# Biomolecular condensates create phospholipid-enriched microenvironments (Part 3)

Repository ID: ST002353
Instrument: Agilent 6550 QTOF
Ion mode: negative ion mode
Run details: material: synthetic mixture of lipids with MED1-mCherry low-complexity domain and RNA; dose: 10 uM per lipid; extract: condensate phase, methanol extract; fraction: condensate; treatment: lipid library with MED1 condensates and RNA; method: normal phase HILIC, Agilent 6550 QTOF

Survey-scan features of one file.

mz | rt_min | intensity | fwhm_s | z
329.034 | 1.35 | 8.7e3 | 7 | -
250.145 | 1.36 | 3.1e4 | 6 | -
183.005 | 1.36 | 3.0e4 | 6 | -
162.914 | 1.36 | 2.3e4 | 19 | -
648.334 | 1.36 | 2.3e4 | 7 | 1
393.194 | 1.36 | 1.8e4 | 8 | -
500.252 | 1.36 | 1.8e4 | 7 | -
356.180 | 1.36 | 1.7e4 | 6 | -
584.285 | 1.36 | 1.5e4 | 7 | -
361.180 | 1.36 | 1.5e4 | 6 | -
505.295 | 1.36 | 1.3e4 | 5 | -
459.214 | 1.36 | 1.1e4 | 4 | -
506.243 | 1.36 | 1.1e4 | 5 | -
815.022 | 1.36 | 1.0e4 | 6 | -
521.289 | 1.36 | 1.0e4 | 5 | -
745.276 | 1.36 | 8.5e3 | 6 | -
402.135 | 1.38 | 3.7e4 | 5 | -
424.177 | 1.38 | 3.2e4 | 20 | 1
374.197 | 1.38 | 2.9e4 | 5 | -
449.135 | 1.38 | 2.2e4 | 12 | -
264.160 | 1.38 | 1.9e4 | 4 | -
241.144 | 1.38 | 1.9e4 | 24 | -
743.263 | 1.38 | 1.8e4 | 8 | -
337.141 | 1.38 | 1.6e4 | 9 | -
465.131 | 1.38 | 1.5e4 | 6 | -
202.915 | 1.38 | 1.4e4 | 6 | -
115.921 | 1.38 | 1.3e4 | 14 | -
435.149 | 1.38 | 1.3e4 | 8 | -
419.028 | 1.38 | 1.3e4 | 7 | -
408.035 | 1.38 | 1.3e4 | 5 | -
187.039 | 1.38 | 1.2e4 | 5 | -
714.282 | 1.38 | 1.1e4 | 6 | -
586.282 | 1.38 | 1.1e4 | 8 | -
596.332 | 1.38 | 1.1e4 | 5 | -
874.442 | 1.38 | 1.1e4 | 4 | -
410.161 | 1.40 | 5.0e4 | 22 | 1
250.978 | 1.40 | 4.9e4 | 6 | -
467.145 | 1.40 | 4.3e4 | 6 | -
684.505 | 1.40 | 3.4e4 | 4 | -
715.230 | 1.40 | 2.1e4 | 5 | -
529.383 | 1.40 | 1.9e4 | 6 | -
284.092 | 1.40 | 1.8e4 | 4 | -
224.142 | 1.40 | 1.6e4 | 13 | -
718.416 | 1.40 | 1.3e4 | 17 | -
316.003 | 1.40 | 1.3e4 | 14 | -
333.007 | 1.40 | 9.7e3 | 13 | -
257.103 | 1.40 | 8.4e3 | 7 | -
421.018 | 1.40 | 7.9e3 | 12 | -
316.042 | 1.40 | 7.8e3 | 6 | -
382.130 | 1.41 | 3.7e4 | 20 | -
604.350 | 1.41 | 2.1e4 | 6 | -
383.154 | 1.41 | 2.0e4 | 6 | -
225.149 | 1.41 | 1.9e4 | 14 | -
728.530 | 1.41 | 1.8e4 | 4 | -
674.338 | 1.41 | 1.7e4 | 5 | -
303.967 | 1.41 | 1.6e4 | 15 | -
498.219 | 1.41 | 1.2e4 | 4 | -
320.055 | 1.41 | 1.0e4 | 4 | -
373.012 | 1.41 | 1.0e4 | 13 | -
159.919 | 1.41 | 9.8e3 | 13 | -
471.020 | 1.41 | 9.1e3 | 11 | -
530.251 | 1.41 | 8.2e3 | 5 | -
341.989 | 1.43 | 5.5e4 | 5 | -
626.498 | 1.43 | 4.6e4 | 4 | -
396.999 | 1.43 | 3.8e4 | 11 | -
252.941 | 1.43 | 3.7e4 | 6 | -
454.162 | 1.43 | 2.3e4 | 8 | -
251.997 | 1.43 | 2.3e4 | 7 | -
656.473 | 1.43 | 2.3e4 | 4 | -
285.060 | 1.43 | 1.7e4 | 19 | -
639.257 | 1.43 | 1.2e4 | 6 | -
269.068 | 1.43 | 1.1e4 | 5 | -
481.126 | 1.43 | 1.0e4 | 4 | -
541.167 | 1.43 | 8.7e3 | 6 | -
519.031 | 1.43 | 8.1e3 | 5 | -
279.233 | 1.45 | 4.5e4 | 4 | -
436.182 | 1.45 | 3.8e4 | 4 | -
184.992 | 1.45 | 3.1e4 | 26 | -
376.059 | 1.45 | 3.0e4 | 9 | 1
221.985 | 1.45 | 3.0e4 | 12 | -
63.992 | 1.45 | 2.3e4 | 13 | -
403.064 | 1.45 | 2.0e4 | 10 | -
289.951 | 1.45 | 2.0e4 | 8 | -
193.088 | 1.45 | 1.6e4 | 10 | -
307.156 | 1.45 | 1.4e4 | 18 | -
369.085 | 1.45 | 9.3e3 | 7 | -
230.962 | 1.45 | 9.2e3 | 15 | -
154.015 | 1.46 | 4.6e4 | 6 | -
808.303 | 1.46 | 4.1e4 | 5 | -
386.993 | 1.46 | 4.0e4 | 7 | -
291.992 | 1.46 | 3.3e4 | 6 | -
572.204 | 1.46 | 2.9e4 | 5 | -
162.940 | 1.46 | 2.2e4 | 20 | -
300.086 | 1.46 | 2.2e4 | 7 | -
264.981 | 1.46 | 1.8e4 | 6 | -
62.986 | 1.46 | 1.7e4 | 7 | -
418.137 | 1.46 | 1.6e4 | 8 | -
243.996 | 1.46 | 1.2e4 | 6 | -
578.257 | 1.46 | 1.1e4 | 5 | -
127.950 | 1.46 | 1.1e4 | 6 | -
110.976 | 1.48 | 4.1e4 | 12 | -
455.169 | 1.48 | 3.9e4 | 5 | -
214.970 | 1.48 | 3.5e4 | 18 | -
546.262 | 1.48 | 3.0e4 | 8 | -
283.191 | 1.48 | 2.4e4 | 5 | -
429.183 | 1.48 | 2.2e4 | 7 | -
180.842 | 1.48 | 2.1e4 | 4 | -
848.533 | 1.48 | 1.9e4 | 7 | 1
178.844 | 1.48 | 1.8e4 | 4 | -
431.312 | 1.48 | 1.7e4 | 6 | -
302.089 | 1.48 | 1.7e4 | 4 | -
533.025 | 1.48 | 1.6e4 | 5 | -
352.012 | 1.48 | 1.5e4 | 13 | -
517.014 | 1.48 | 1.1e4 | 8 | -
284.983 | 1.50 | 4.2e4 | 9 | -
637.305 | 1.50 | 2.5e4 | 12 | 1
255.992 | 1.50 | 2.4e4 | 10 | -
488.236 | 1.50 | 2.4e4 | 4 | -
456.169 | 1.50 | 2.2e4 | 7 | -
372.163 | 1.50 | 1.9e4 | 11 | -
405.007 | 1.50 | 1.9e4 | 11 | -
650.246 | 1.50 | 1.6e4 | 4 | -
446.170 | 1.50 | 1.6e4 | 4 | -
341.006 | 1.50 | 1.5e4 | 15 | -
473.013 | 1.50 | 1.4e4 | 15 | -
468.149 | 1.50 | 1.4e4 | 9 | -
445.291 | 1.50 | 1.3e4 | 4 | -
283.153 | 1.50 | 1.3e4 | 11 | -
435.012 | 1.50 | 1.2e4 | 9 | -
459.009 | 1.50 | 1.2e4 | 8 | -
416.016 | 1.50 | 1.2e4 | 10 | -
471.165 | 1.50 | 1.2e4 | 5 | -
401.015 | 1.50 | 1.2e4 | 12 | -
417.012 | 1.50 | 1.1e4 | 12 | -
458.237 | 1.50 | 1.0e4 | 7 | -
270.993 | 1.51 | 5.1e4 | 21 | -
169.018 | 1.51 | 4.2e4 | 11 | -
182.981 | 1.51 | 3.7e4 | 10 | -
457.181 | 1.51 | 3.6e4 | 8 | 1
384.004 | 1.51 | 3.6e4 | 6 | 1
441.186 | 1.51 | 3.4e4 | 7 | -
228.984 | 1.51 | 3.2e4 | 19 | -
180.034 | 1.51 | 3.2e4 | 10 | -
270.001 | 1.51 | 3.0e4 | 7 | -
80.917 | 1.51 | 2.9e4 | 10 | -
276.994 | 1.51 | 2.5e4 | 19 | -
422.229 | 1.51 | 2.3e4 | 10 | -
78.919 | 1.51 | 2.2e4 | 9 | -
546.183 | 1.51 | 2.2e4 | 8 | -
250.016 | 1.51 | 2.2e4 | 12 | -
99.986 | 1.51 | 2.0e4 | 7 | -
444.177 | 1.51 | 2.0e4 | 10 | -
226.996 | 1.51 | 2.0e4 | 8 | -
614.270 | 1.51 | 1.9e4 | 6 | -
130.993 | 1.51 | 1.9e4 | 7 | -
277.184 | 1.51 | 1.8e4 | 8 | -
192.992 | 1.51 | 1.7e4 | 6 | -
490.998 | 1.51 | 1.7e4 | 6 | -
140.987 | 1.51 | 1.7e4 | 8 | -
394.008 | 1.51 | 1.6e4 | 8 | -
353.001 | 1.51 | 1.6e4 | 10 | -
306.948 | 1.51 | 1.5e4 | 5 | -
271.154 | 1.51 | 1.4e4 | 9 | -
429.010 | 1.51 | 1.3e4 | 5 | -
337.011 | 1.51 | 1.2e4 | 12 | -
294.023 | 1.51 | 1.1e4 | 7 | -
483.025 | 1.51 | 1.1e4 | 8 | -
457.019 | 1.51 | 9.9e3 | 10 | -
356.985 | 1.53 | 5.5e4 | 8 | -
332.134 | 1.53 | 4.4e4 | 5 | -
164.003 | 1.53 | 4.1e4 | 10 | -
443.198 | 1.53 | 3.7e4 | 10 | -
653.300 | 1.53 | 3.1e4 | 9 | -
266.103 | 1.53 | 3.1e4 | 5 | -
259.016 | 1.53 | 3.0e4 | 11 | -
118.993 | 1.53 | 2.6e4 | 11 | -
230.013 | 1.53 | 2.4e4 | 20 | -
335.004 | 1.53 | 2.0e4 | 14 | -
180.991 | 1.53 | 1.8e4 | 7 | -
445.184 | 1.53 | 1.6e4 | 11 | -
441.008 | 1.53 | 1.5e4 | 17 | -
193.015 | 1.53 | 1.5e4 | 8 | -
428.001 | 1.53 | 1.4e4 | 6 | -
586.291 | 1.53 | 1.4e4 | 6 | -
185.082 | 1.53 | 1.4e4 | 8 | -
365.013 | 1.53 | 1.4e4 | 7 | -
224.996 | 1.53 | 1.4e4 | 11 | -
323.008 | 1.53 | 1.3e4 | 6 | -
186.022 | 1.53 | 1.3e4 | 14 | -
286.997 | 1.53 | 1.3e4 | 15 | -
526.026 | 1.53 | 1.2e4 | 5 | -
467.016 | 1.53 | 1.1e4 | 7 | -
493.021 | 1.53 | 1.1e4 | 7 | -
485.014 | 1.53 | 1.0e4 | 8 | -
456.022 | 1.53 | 9.9e3 | 6 | -
415.206 | 1.55 | 5.1e4 | 5 | -
144.992 | 1.55 | 3.6e4 | 10 | -
412.125 | 1.55 | 3.2e4 | 8 | -
424.162 | 1.55 | 2.7e4 | 11 | -
447.307 | 1.55 | 2.6e4 | 7 | -
